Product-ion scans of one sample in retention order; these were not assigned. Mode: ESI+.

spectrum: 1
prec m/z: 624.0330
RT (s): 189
                 Mass    relative abundance
===========================================
             331.9519                   1.4
             351.9580                   1.3
             393.9702                   2.8
             415.9701                   1.0
             455.9870                   2.0
             475.9920                   2.0
             477.9888                   4.6
             540.0045                  10.2
             541.0062                   2.1
             558.0155                   3.1
             622.0292                 100.0
             624.0323                   2.4

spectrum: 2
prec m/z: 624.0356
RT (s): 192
                 Mass    relative abundance
===========================================
             269.9360                   1.0
             289.9417                   1.2
             291.9390                   1.1
             351.9589                   1.3
             393.9708                   3.6
             395.9662                   1.3
             413.9754                   1.4
             415.9711                   2.1
             455.9854                   2.2
             475.9933                   2.4
             477.9890                   5.0
             540.0055                  10.4
             558.0196                   4.7
             622.0294                 100.0
             624.0339                   2.9

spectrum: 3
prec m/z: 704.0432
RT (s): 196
                 Mass    relative abundance
===========================================
             103.0420                   7.5
             120.0775                   7.4
             129.1366                   7.1
             199.1088                   7.4
             212.1481                   7.8
             243.1349                   8.0
             269.1163                  11.1
             293.0924                   7.5
             332.7800                   6.9
             355.1232                   6.8
             375.0520                   6.5
             376.1440                   6.5
             391.1935                   7.8
             402.1926                  12.3
             424.1573                   6.9
             453.7406                   7.7
             494.4092                   7.8
             508.1477                   6.8
             512.8353                   7.2
             535.2925                   6.6
             547.5044                   8.1
             573.7205                   7.2
             595.2988                   7.7
             602.0239                   7.5
             631.2938                   6.5
             644.0113                 100.0
             646.0186                  19.8
             684.2494                   6.6

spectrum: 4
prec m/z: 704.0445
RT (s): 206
                 Mass    relative abundance
===========================================
             104.1074                  10.6
             152.0325                   6.6
             186.0875                   8.4
             202.0785                   7.2
             252.0544                   6.6
             295.0408                   6.6
             310.1224                   7.1
             326.1994                   7.9
             341.0032                   6.7
             388.8027                   6.6
             433.1262                   6.2
             444.1946                   8.4
             470.1359                   5.9
             483.7702                   6.6
             492.2131                   7.4
             499.4835                   9.6
             512.0973                   6.2
             522.2106                   7.6
             535.7191                   8.4
             590.1978                   8.2
             603.2901                  11.1
             644.0120                 100.0
             702.4817                   8.7

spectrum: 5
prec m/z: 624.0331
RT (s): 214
                 Mass    relative abundance
===========================================
             269.9360                   1.2
             331.9535                   1.6
             393.9730                   2.5
             413.9775                   1.8
             415.9745                   1.7
             455.9847                   2.0
             475.9937                   3.0
             477.9900                   4.9
             540.0065                  10.8
             558.0172                   2.9
             622.0291                 100.0
             624.0326                   1.8

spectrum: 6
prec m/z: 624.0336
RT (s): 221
                 Mass    relative abundance
===========================================
             331.9526                   1.3
             393.9676                   2.0
             413.9745                   1.4
             415.9707                   1.7
             455.9863                   2.9
             475.9928                   2.2
             477.9876                   3.7
             540.0050                  10.2
             558.0150                   2.5
             622.0289                 100.0
             624.0336                   2.5

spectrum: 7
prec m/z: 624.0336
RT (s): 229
                 Mass    relative abundance
===========================================
             393.9713                   1.8
             413.9775                   1.9
             415.9728                   2.1
             455.9877                   2.4
             475.9916                   1.9
             477.9891                   5.5
             478.9920                   1.1
             540.0054                  10.2
             558.0165                   3.7
             622.0293                 100.0
             624.0328                   3.0

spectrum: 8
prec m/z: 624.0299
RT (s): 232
                 Mass    relative abundance
===========================================
             269.9341                   1.0
             331.9526                   1.4
             393.9720                   1.6
             413.9772                   1.0
             415.9720                   1.1
             455.9864                   1.9
             475.9954                   1.5
             477.9895                   4.2
             540.0059                  11.6
             558.0148                   3.7
             622.0287                 100.0
             624.0303                   2.5

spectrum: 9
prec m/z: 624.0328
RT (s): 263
                 Mass    relative abundance
===========================================
             311.9482                   1.1
             331.9525                   1.5
             351.9612                   1.0
             393.9716                   2.3
             413.9759                   1.3
             415.9699                   1.0
             455.9856                   2.1
             475.9894                   1.8
             477.9902                   4.3
             540.0037                  11.3
             558.0139                   3.5
             622.0289                 100.0
             624.0317                   1.6

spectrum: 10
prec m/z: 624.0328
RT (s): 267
                 Mass    relative abundance
===========================================
             269.9369                   1.2
             289.9415                   1.1
             331.9537                   1.3
             393.9701                   1.7
             413.9742                   1.9
             415.9726                   1.6
             455.9865                   2.1
             475.9964                   2.3
             477.9878                   3.9
             540.0061                  11.2
             558.0158                   3.5
             622.0292                 100.0
             624.0333                   2.4

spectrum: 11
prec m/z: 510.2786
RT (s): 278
                 Mass    relative abundance
===========================================
             133.9662                   6.6
             157.0327                   7.7
             161.1277                  14.9
             179.0686                   7.2
             207.0230                   6.1
             229.1498                   6.1
             291.1925                   5.3
             327.1414                   7.7
             339.8274                   7.3
             353.7576                   6.3
             359.0647                   7.0
             376.9749                   6.1
             382.2534                   6.9
             419.4532                   5.7
             446.1374                   7.0
             464.9623                   5.7
             507.2544                   6.1
             510.2811                 100.0

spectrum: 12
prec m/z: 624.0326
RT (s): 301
                 Mass    relative abundance
===========================================
             331.9524                   2.6
             351.9580                   1.4
             393.9700                   2.9
             413.9762                   1.7
             455.9861                   2.4
             477.9875                   3.8
             540.0038                  10.3
             541.0105                   1.1
             558.0161                   4.2
             622.0294                 100.0
             624.0335                   1.7

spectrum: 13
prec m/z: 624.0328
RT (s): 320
                 Mass    relative abundance
===========================================
             331.9526                   1.0
             351.9573                   1.2
             393.9731                   2.9
             413.9790                   1.1
             415.9718                   2.0
             455.9883                   2.8
             475.9909                   1.6
             477.9886                   3.1
             540.0047                  10.7
             558.0170                   4.7
             622.0287                 100.0
             624.0321                   2.5

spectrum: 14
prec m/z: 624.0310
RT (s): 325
                 Mass    relative abundance
===========================================
             269.9361                   1.2
             289.9436                   1.3
             331.9525                   1.2
             351.9553                   1.0
             393.9666                   2.4
             395.9654                   1.0
             413.9776                   1.8
             415.9729                   2.0
             455.9893                   1.4
             457.9861                   1.7
             475.9935                   2.4
             477.9879                   4.8
             540.0063                  11.4
             558.0147                   2.6
             622.0294                 100.0
             624.0294                   1.6

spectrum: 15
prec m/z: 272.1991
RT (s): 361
                 Mass    relative abundance
===========================================
             145.0453                   0.9
             159.0674                  72.5
             161.0713                   0.9
             168.0804                   3.2
             172.0751                  27.6
             184.0752                  42.2
             185.0819                  19.8
             198.0907                   5.3
             199.0947                   1.7
             214.1222                   0.8
             270.1848                  23.3
             272.2006                 100.0

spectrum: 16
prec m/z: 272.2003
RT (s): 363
                 Mass    relative abundance
===========================================
             120.0444                   1.3
             130.0643                   1.6
             146.0612                   1.3
             149.1293                   1.1
             159.0677                  74.7
             168.0790                   7.2
             172.0747                  35.6
             184.0747                  33.5
             185.0814                  18.9
             186.0896                   7.7
             198.0861                   1.9
             214.1242                   1.4
             270.1841                  16.9
             272.2006                 100.0

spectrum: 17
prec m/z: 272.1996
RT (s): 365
                 Mass    relative abundance
===========================================
              97.0282                   2.8
             158.0567                   5.6
             159.0673                  46.5
             168.0839                  10.3
             172.0751                  36.2
             184.0758                  26.1
             185.0820                   4.2
             200.1107                   3.7
             214.1221                   2.8
             270.1834                  12.3
             272.1996                 100.0

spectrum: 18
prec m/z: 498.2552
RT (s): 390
                 Mass    relative abundance
===========================================
              71.0863                   4.4
             104.1049                   4.5
             125.0003                  13.8
             155.1014                   4.4
             167.9784                  16.8
             175.0176                   3.5
             184.0718                 100.0
             185.9888                   8.4
             194.1575                   3.3
             216.9868                  12.7
             228.1996                   4.1
             257.1826                   3.7
             274.1992                   5.3
             278.1441                   3.3
             282.9667                   3.6
             311.1304                   8.4
             316.0223                   3.9
             322.3218                   4.4
             361.9580                   3.7
             379.1696                   4.1
             398.1486                   3.6
             425.5035                   3.7
             437.2049                  61.2
             442.2159                   3.7
             455.2176                   9.3
             479.3362                   5.0
             496.3366                  14.0
             498.2552                  42.0

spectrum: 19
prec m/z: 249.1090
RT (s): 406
                 Mass    relative abundance
===========================================
              80.9454                   9.9
              97.9906                  15.1
             113.0304                   7.4
             127.0749                   7.1
             133.9684                  38.1
             135.9632                   7.5
             137.0585                  31.6
             144.0369                   7.4
             150.0920                   6.9
             157.0260                  25.8
             166.0778                   6.9
             178.0675                   7.7
             185.1336                   7.5
             193.1220                 100.0
             199.0691                   6.8
             202.0563                   9.9
             217.9981                   7.1
             247.1700                  10.9

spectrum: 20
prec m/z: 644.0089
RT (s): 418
                 Mass    relative abundance
===========================================
              83.0826                   4.6
              99.1124                   4.7
             110.0594                   6.3
             122.0595                  20.5
             140.0717                  11.4
             152.0671                  13.9
             170.0819                  14.1
             188.0903                  37.6
             206.1003                   8.3
             211.2092                   5.0
             220.0391                   7.7
             245.2286                   5.1
             264.1993                   4.9
             294.0718                  13.1
             322.9608                   4.6
             341.3047                 100.0
             405.1845                   4.8
             442.6897                   5.8
             481.0949                   4.9
             513.6778                   4.8
             543.3252                  17.2
             560.3329                  49.5
             572.3328                   5.0
             590.3433                   7.3
             606.2264                   5.0
             608.3558                   5.5
             640.4600                   4.6
             644.0057                  25.0

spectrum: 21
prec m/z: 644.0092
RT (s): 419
                 Mass    relative abundance
===========================================
              84.0466                   5.4
              97.0990                   7.7
             121.0135                  12.7
             140.0738                  13.2
             152.0714                  17.8
             155.0092                   4.9
             164.9173                   5.7
             170.0821                   6.5
             188.0898                  20.9
             206.1001                  14.3
             216.8608                   4.4
             220.0338                  16.5
             263.2404                   4.4
             277.1030                   4.5
             285.0442                   5.2
             309.1725                   5.1
             324.0819                   8.3
             341.3059                 100.0
             356.8908                   4.9
             392.3121                   4.8
             421.2310                   6.5
             459.9758                   5.0
             504.8919                   4.9
             542.3303                  26.0
             560.3322                  26.0
             585.3012                   4.4
             603.3073                   4.4
             644.0098                  12.1

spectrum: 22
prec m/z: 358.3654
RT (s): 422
                 Mass    relative abundance
===========================================
              61.0119                   3.1
              73.0275                  14.8
              85.0996                   7.8
              88.0739                   8.2
             104.9997                 100.0
             106.0875                   4.5
             133.9717                   5.1
             163.0753                   5.2
             177.0202                  12.1
             191.0293                   2.0
             195.0314                   2.5
             208.2115                   2.3
             212.0429                   2.8
             234.0126                   2.7
             273.8604                   2.7
             296.2924                   4.5
             297.3110                   3.9
             315.1188                   2.4
             340.3578                   9.6
             358.3681                  46.9

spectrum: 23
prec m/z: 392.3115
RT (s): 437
                 Mass    relative abundance
===========================================
              95.0458                   6.9
             123.1172                   5.5
             129.1060                   5.9
             148.1181                   8.6
             153.0538                   4.8
             173.0965                   5.7
             184.0697                  11.9
             207.0310                  19.5
             212.1986                   5.7
             216.1359                   4.6
             220.1300                   5.2
             224.0585                   8.3
             231.1056                   5.3
             240.9533                   5.9
             252.1247                   6.6
             271.7365                   7.1
             281.0477                   9.8
             289.2272                   5.8
             295.1895                  15.6
             300.0583                   9.0
             309.9535                   6.4
             319.1920                   7.4
             333.2806                   7.7
             372.2584                   6.4
             389.2469                   6.1
             392.3118                 100.0

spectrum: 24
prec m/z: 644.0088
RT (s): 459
                 Mass    relative abundance
===========================================
             121.0120                  10.2
             178.1094                   4.4
             184.0692                   7.1
             205.1629                   3.1
             216.9885                   2.6
             229.1518                   3.7
             254.0480                   2.7
             271.1502                   3.6
             286.9890                  60.7
             317.8859                   2.8
             329.2119                   3.6
             341.2990                   4.4
             359.0321                   2.4
             373.2929                   6.9
             391.1219                   3.5
             414.0155                   2.8
             465.2328                 100.0
             467.2388                   7.6
             472.5729                   3.2
             509.3761                   3.4
             553.3140                   4.8
             561.2819                   3.9
             626.5516                   2.4
             640.3090                   2.6
             644.0035                   5.5

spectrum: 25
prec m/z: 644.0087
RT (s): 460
                 Mass    relative abundance
===========================================
             111.1139                   3.9
             121.0081                   7.5
             125.0000                   5.9
             147.0795                   4.3
             184.0767                   6.9
             207.1407                   4.4
             216.9818                   4.6
             274.0820                   4.0
             286.9888                  66.1
             295.0954                   3.7
             323.0203                   4.2
             331.2687                   8.7
             336.3161                   4.0
             343.2162                   3.8
             356.8403                   4.8
             365.1283                   4.3
             374.2928                   5.2
             392.9393                   3.3
             437.2017                   3.8
             465.2330                 100.0
             488.2267                   3.8
             507.4128                   5.8
             541.9092                   4.1
             570.4265                   4.4
             604.9767                   7.1
             614.3618                   4.8
             626.6312                   4.7
             640.2711                   6.3

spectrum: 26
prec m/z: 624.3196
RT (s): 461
                 Mass    relative abundance
===========================================
             176.9889                   1.5
             265.0073                   2.0
             283.0172                   3.7
             331.9532                   1.4
             341.3026                   2.8
             351.9585                   1.3
             393.9709                   3.6
             413.9765                   2.0
             415.9716                   2.2
             443.2533                   3.9
             455.9855                   1.9
             457.9828                   1.3
             461.2627                   1.1
             475.9960                   3.4
             477.9874                   3.7
             483.3706                   1.0
             540.0065                  12.4
             558.0159                   4.4
             622.0288                 100.0

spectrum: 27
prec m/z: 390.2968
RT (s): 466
                 Mass    relative abundance
===========================================
              81.0661                   4.3
             123.1156                   5.2
             149.0247                  14.4
             150.0265                  10.9
             162.9409                   3.9
             184.0724                   7.0
             201.0309                   3.7
             205.0865                   3.4
             223.0618                   3.9
             255.1284                   4.0
             288.1469                   3.0
             303.1960                   3.4
             327.0770                   3.3
             341.1379                   2.8
             362.2569                   8.0
             390.2983                 100.0

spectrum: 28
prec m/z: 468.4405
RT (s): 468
                 Mass    relative abundance
===========================================
              83.0840                   6.1
             102.0923                  10.2
             123.1155                  10.9
             140.0678                  11.2
             158.0578                   8.5
             165.0529                   5.0
             165.0712                   5.0
             175.0341                   5.3
             184.0708                  44.6
             232.9618                   6.0
             273.1243                   5.4
             294.3227                   5.3
             295.1958                  10.4
             297.1679                   4.1
             310.1400                   4.1
             311.2932                  44.4
             328.3190                  11.0
             339.1779                   5.4
             345.2149                   4.4
             351.2528                   4.8
             368.3524                 100.0
             369.3535                  17.0
             371.7668                   5.4
             394.3765                   4.9
             399.7718                   5.0
             429.2964                   4.8
             465.2462                   7.3
             468.4407                  63.8

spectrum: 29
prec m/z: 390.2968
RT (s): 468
                 Mass    relative abundance
===========================================
              83.0870                   7.8
             139.0758                   5.6
             149.0202                  10.0
             159.0195                   5.5
             174.0114                   5.3
             184.0768                   8.9
             203.0648                   6.2
             211.0652                   5.7
             234.7723                   6.4
             249.1172                   4.7
             256.1052                   6.0
             281.1275                   4.4
             288.8527                   5.1
             289.9695                   5.1
             301.1053                   5.7
             327.9742                   7.4
             332.2301                   4.8
             362.2672                   5.4
             388.3885                   4.9
             390.3000                 100.0

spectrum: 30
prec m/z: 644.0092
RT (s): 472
                 Mass    relative abundance
===========================================
              80.9464                  11.2
             109.0970                   6.6
             121.0117                  11.3
             150.1056                   6.8
             184.0734                 100.0
             212.1004                   4.9
             239.1826                   7.1
             268.8558                   5.7
             286.9296                   6.1
             311.2523                   6.7
             320.0936                   5.4
             343.2196                   5.0
             367.3153                   5.4
             373.2888                   6.3
             389.2439                   5.4
             452.2368                   7.6
             458.1280                   5.0
             468.9865                   5.8
             470.7983                   7.2
             500.0788                   5.3
             509.1883                   5.0
             509.2277                   5.0
             543.3127                   5.3
             571.1298                   5.3
             597.8566                   5.9
             625.5847                  15.9
             642.4736                   5.4
             644.0034                  11.9

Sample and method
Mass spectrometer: impact
Time: 72 h
Run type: medium control
Medium: SCFM1 with 0.5% porcine gastric mucin
Dataset: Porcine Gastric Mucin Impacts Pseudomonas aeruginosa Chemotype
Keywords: mucin, porcine gastric mucin, artificial sputum medium, ASM
